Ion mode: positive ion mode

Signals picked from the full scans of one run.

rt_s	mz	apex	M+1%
593	143.961	2.6e1	-
593	241.889	1.8e1	-
593	139.989	2.9e1	-
593	243.889	8.1e0	-
594	153.128	5.1e0	-
595	115.965	2.5e1	-
595	258.891	1.5e1	-
595	154.992	2.1e1	-
596	111.986	2.1e1	-
596	131.968	5.1e0	-
596	141.958	4.0e1	-
597	183.083	2.8e1	-
597	130.010	1.9e1	-
597	236.948	7.2e0	-
598	101.071	8.1e0	-
598	241.889	1.7e1	-
598	114.969	1.1e1	-
599	158.001	2.4e1	-
599	145.958	1.7e1	-
599	153.980	8.1e0	-
600	186.955	4.3e1	-
600	113.015	1.2e1	-
600	100.011	9.1e0	-
600	260.894	5.1e0	-
600	204.965	6.1e0	-
600	163.990	5.1e0	-
601	115.962	2.8e1	-
601	159.964	1.3e1	-
602	165.988	1.2e1	-
602	130.017	1.1e1	-
602	112.522	1.0e1	-
602	415.215	3.6e1	-
603	460.268	2.5e1	-
603	115.967	2.5e1	-
603	126.954	6.1e0	-
604	154.992	3.1e1	-
604	100.013	8.1e0	-
604	149.957	7.1e0	-
604	163.993	6.1e0	-
605	112.965	1.0e1	-
605	143.035	1.0e1	-
605	199.978	6.1e0	-
605	155.980	6.1e0	-
605	130.968	4.3e1	-
606	112.517	1.2e1	-
606	100.006	8.4e0	-
606	159.967	1.5e1	-
607	171.991	7.1e0	-
608	145.932	1.7e1	-
608	114.968	8.0e0	-
609	100.506	2.4e1	-
609	171.996	1.2e1	-
609	149.025	8.1e0	-
609	102.099	6.0e0	-
609	111.519	2.0e1	-
610	130.007	1.5e1	-
610	117.958	1.2e1	-
610	303.890	8.5e0	-
610	139.031	6.0e0	-
611	128.950	4.4e1	-
612	102.125	5.1e0	-
612	139.989	2.6e1	-
612	416.210	9.1e0	-
613	169.978	1.3e1	-
613	126.957	6.1e0	-
613	100.510	3.5e1	-
613	158.004	2.7e1	-
613	100.009	5.1e0	-
614	101.011	5.1e0	-
614	346.297	2.7e1	-
615	335.259	2.3e1	-
615	365.656	6.1e0	-
615	570.217	6.1e0	-
615	101.069	5.9e0	-
616	111.982	1.9e1	-
617	733.283	1.2e1	-
617	111.115	6.1e0	-
617	261.222	3.0e1	-
617	660.375	2.2e1	-
617	576.273	5.1e0	-
618	366.141	3.1e1	-
618	184.985	1.9e1	-
618	677.358	2.0e1	-
619	143.963	1.9e1	-
619	406.171	7.1e0	-
619	701.336	1.7e1	-
619	126.961	8.1e0	-
619	199.993	6.1e0	-
619	153.127	5.1e0	-
620	111.984	2.0e1	-
620	705.819	8.1e0	-
620	369.144	7.1e0	-
620	253.214	5.1e0	-
620	732.286	1.3e1	-
621	114.968	1.4e1	-
621	135.114	7.1e0	-
622	128.950	3.8e1	-
622	111.519	2.0e1	-
622	661.368	8.1e0	-
622	101.073	7.1e0	-
622	368.650	1.0e1	-
622	145.962	7.1e0	-
623	701.348	1.8e1	-
623	404.332	8.0e0	-
623	101.506	6.1e0	-
623	101.067	1.4e1	-
624	159.969	1.2e1	-
624	705.332	7.1e0	100
624	354.269	3.6e1	-
624	700.353	2.4e1	-
624	143.958	2.4e1	-
625	141.959	3.8e1	-
625	335.256	3.1e1	-
625	695.390	2.1e1	-
625	184.986	1.8e1	-
626	715.322	7.1e0	-
626	158.004	2.1e1	-
626	169.979	1.3e1	-
626	571.233	1.3e1	-
627	477.270	1.7e1	-
627	573.227	1.1e1	-
627	779.297	9.1e0	-
627	171.992	1.3e1	-
628	520.274	3.6e1	-
628	100.006	5.1e0	-
628	140.995	1.8e1	-
629	112.962	1.1e1	-
630	102.014	7.1e0	-
630	159.965	1.1e1	-
631	734.298	7.1e0	-
631	143.046	7.1e0	-
632	115.964	1.8e1	-
632	130.966	3.7e1	-
632	695.397	3.3e1	-
632	367.141	3.0e1	-
632	700.343	2.5e1	-
632	368.150	2.2e1	-
632	659.363	1.7e1	-
633	335.258	4.1e1	-
633	130.969	3.5e1	-
633	366.649	7.1e0	-
633	142.994	6.1e0	-
633	287.631	5.1e0	-
633	731.283	4.3e1	-
633	497.306	2.4e1	-
634	261.221	4.2e1	-
634	367.649	1.1e1	-
634	262.218	1.0e1	-
634	521.267	1.0e1	-
634	705.824	9.1e0	-
634	110.514	6.1e0	-
634	159.968	1.3e1	-
634	117.958	1.2e1	-
635	113.015	1.7e1	-
635	101.068	1.3e1	-
635	571.234	9.6e0	-
635	101.009	5.1e0	-
635	141.961	3.7e1	13
635	369.140	5.1e0	-
636	110.521	5.1e0	-
636	515.317	1.8e1	-
637	732.295	1.5e1	-
637	478.281	5.1e0	-
638	112.517	1.6e1	-
638	141.959	4.5e1	-
638	111.520	3.1e1	-
638	366.141	1.4e1	-
638	117.963	1.2e1	-
639	354.271	3.4e1	-
639	696.394	1.2e1	-
639	144.985	1.0e1	-
639	731.283	4.0e1	40
639	110.020	3.9e1	-
639	186.964	3.6e1	-
639	595.281	1.5e1	-
639	243.883	9.1e0	-
640	100.507	2.5e1	-
640	497.294	1.8e1	-
640	367.639	1.1e1	-
640	114.973	7.9e0	-
640	354.278	4.7e1	-
640	368.149	2.1e1	-
640	138.977	6.1e0	-
641	700.357	2.1e1	-
641	156.985	1.1e1	-
641	158.005	2.2e1	-
641	695.409	2.2e1	-
641	269.178	9.7e0	-
642	184.991	1.7e1	-
642	275.196	1.5e1	-
642	100.011	1.1e1	-
642	704.822	6.1e0	-
643	130.011	1.4e1	-
643	139.989	3.0e1	-
644	143.958	1.8e1	-
644	101.510	6.1e0	-
644	182.196	6.1e0	-
644	126.965	5.1e0	-
645	478.272	5.1e0	-
646	110.019	3.4e1	-
646	241.887	2.2e1	-
646	112.520	1.4e1	-
647	142.992	8.1e0	-
647	125.977	6.1e0	-
647	138.983	6.1e0	-
647	115.965	2.4e1	-
648	139.989	4.2e1	-
648	171.993	8.1e0	-
649	452.251	8.1e0	-
649	101.071	7.8e0	-
649	492.278	7.1e0	-
650	186.962	3.7e1	-
651	117.963	1.2e1	-
651	130.966	3.1e1	-
652	241.889	2.0e1	-
652	102.128	5.5e0	-
652	102.095	5.1e0	-
653	130.009	1.2e1	-
653	169.980	1.0e1	-
654	102.016	7.1e0	-
654	172.997	5.1e0	-
655	156.986	1.2e1	-
655	278.224	3.8e1	-
655	101.068	9.1e0	-
656	278.218	3.4e1	-
656	125.968	7.1e0	-
657	186.958	4.3e1	-
657	241.883	2.1e1	-
657	577.270	1.1e1	-
657	114.966	6.1e0	-
657	101.508	9.1e0	-
657	223.985	8.1e0	-
658	112.953	1.1e1	-
658	145.937	1.5e1	-
659	100.012	8.1e0	-
659	101.006	8.1e0	-
659	130.970	3.5e1	-
659	154.992	2.6e1	-
659	176.967	6.1e0	-
659	101.013	5.1e0	-
660	111.984	2.0e1	-
660	351.151	1.0e1	-
661	111.520	2.5e1	-
661	117.933	6.5e0	-
661	141.961	4.7e1	-
661	143.958	2.6e1	-
662	137.969	9.1e0	-
662	333.131	9.1e0	-
662	114.970	8.0e0	-
663	110.018	3.8e1	-
663	186.960	3.9e1	-
663	158.004	2.6e1	-
663	159.961	1.0e1	-
664	505.254	4.2e1	-
664	115.965	2.4e1	-
664	110.521	8.1e0	-
665	143.961	2.1e1	-
665	527.242	1.4e1	-
665	184.987	2.7e1	-
666	117.964	1.1e1	-
666	130.009	1.5e1	-
667	241.885	1.7e1	-
667	111.979	1.4e1	-
667	100.016	1.1e1	-
667	155.987	5.1e0	-
667	558.164	1.6e1	-
667	368.145	5.1e0	-
668	112.517	1.9e1	-
668	178.982	5.1e0	-
668	487.245	3.1e1	-
669	130.968	4.5e1	-
669	184.984	2.6e1	-
669	115.969	2.2e1	-
669	258.888	1.4e1	-
669	100.008	6.7e0	-
669	147.967	5.1e0	-
670	527.235	2.3e1	-
670	145.959	1.0e1	-
670	470.229	6.1e0	-
671	256.918	6.1e0	-
671	505.254	3.7e1	-
671	172.001	8.4e0	-
671	101.011	8.0e0	-
672	452.237	2.1e1	-
672	159.971	8.1e0	-
672	182.971	2.1e1	-
672	140.992	1.8e1	-
672	102.011	6.7e0	-
673	113.016	1.9e1	-
673	117.963	7.1e0	-
674	137.969	8.1e0	-
675	561.283	1.4e1	-
675	243.875	9.1e0	-
676	580.289	2.4e1	-
676	542.329	1.4e1	-
676	153.986	1.0e1	-
677	337.281	2.9e1	-
677	115.965	2.5e1	-
677	279.236	6.1e0	-
677	143.963	2.3e1	-
677	241.882	1.9e1	-
678	159.967	1.2e1	-
678	338.276	1.0e1	-
678	479.299	4.7e1	24
678	141.962	3.8e1	-
678	100.012	7.1e0	-
679	532.351	1.6e1	-
679	601.262	1.3e1	-
680	110.020	3.4e1	-
680	137.962	1.1e1	-
680	263.242	5.2e0	-
680	286.121	5.1e0	-
680	111.982	1.6e1	-
680	144.983	8.1e0	-
681	634.199	1.0e1	-
681	101.007	7.1e0	-
681	288.632	6.1e0	-
681	580.274	2.7e1	-
681	261.223	2.2e1	-
681	637.192	1.3e1	-
681	130.012	1.1e1	-
681	636.202	7.1e0	-
682	287.631	8.1e0	-
682	355.279	1.3e1	-
682	482.333	5.1e0	-
683	581.278	1.0e1	-
683	186.963	3.6e1	-
683	580.286	2.1e1	-
683	143.961	2.1e1	-
683	112.516	1.4e1	-
684	596.302	1.4e1	-
684	117.961	1.1e1	-
684	153.979	9.0e0	-
684	126.963	7.1e0	-
685	333.247	4.4e1	-
685	140.958	1.0e1	-
685	165.982	1.0e1	-
685	130.004	9.1e0	-
685	102.012	6.1e0	-
686	113.013	1.6e1	-
687	497.305	2.7e1	-
687	140.998	1.8e1	-
687	560.166	8.1e0	-
687	333.240	4.2e1	-
688	111.517	2.2e1	-
688	696.389	6.1e0	-
689	141.960	4.3e1	-
689	139.986	3.9e1	-
689	259.202	1.2e1	-
690	130.009	1.8e1	-
690	112.518	1.7e1	-
690	111.983	1.5e1	-
690	560.208	8.8e0	-
691	184.983	3.2e1	-
691	182.969	1.9e1	-
691	100.013	1.0e1	-
691	240.099	5.1e0	-
691	159.963	8.1e0	-
692	336.266	2.2e1	-
692	507.276	2.5e1	-
692	489.262	2.0e1	-
692	154.990	1.6e1	-
692	633.181	8.1e0	-
693	560.380	1.6e1	-
693	558.167	1.4e1	-
693	241.888	1.3e1	-
693	261.222	3.9e1	-
693	480.290	1.4e1	-
693	145.955	1.0e1	-
693	140.957	7.1e0	-
693	101.009	5.1e0	-
694	139.992	3.2e1	-
694	169.979	1.3e1	-
694	535.195	6.9e0	-
694	184.986	3.0e1	-
694	101.070	1.3e1	-
694	142.989	1.0e1	-
694	101.508	5.1e0	-
694	182.192	5.1e0	-
695	508.275	7.1e0	-
695	354.276	2.8e1	-
695	507.264	2.5e1	-
695	111.982	1.8e1	-
695	538.295	1.7e1	-
696	532.352	2.8e1	-
696	498.327	5.1e0	-
697	110.019	3.7e1	-
697	313.279	7.3e0	-
697	102.032	5.2e0	-
697	139.987	4.1e1	-
697	532.342	3.6e1	-
698	635.191	1.5e1	-
698	153.982	1.1e1	-
699	337.278	4.3e1	-
699	144.981	1.0e1	-
699	113.013	1.9e1	-
700	279.228	4.1e1	-
700	546.349	1.0e1	-
700	109.019	5.1e0	-
700	137.958	7.1e0	-
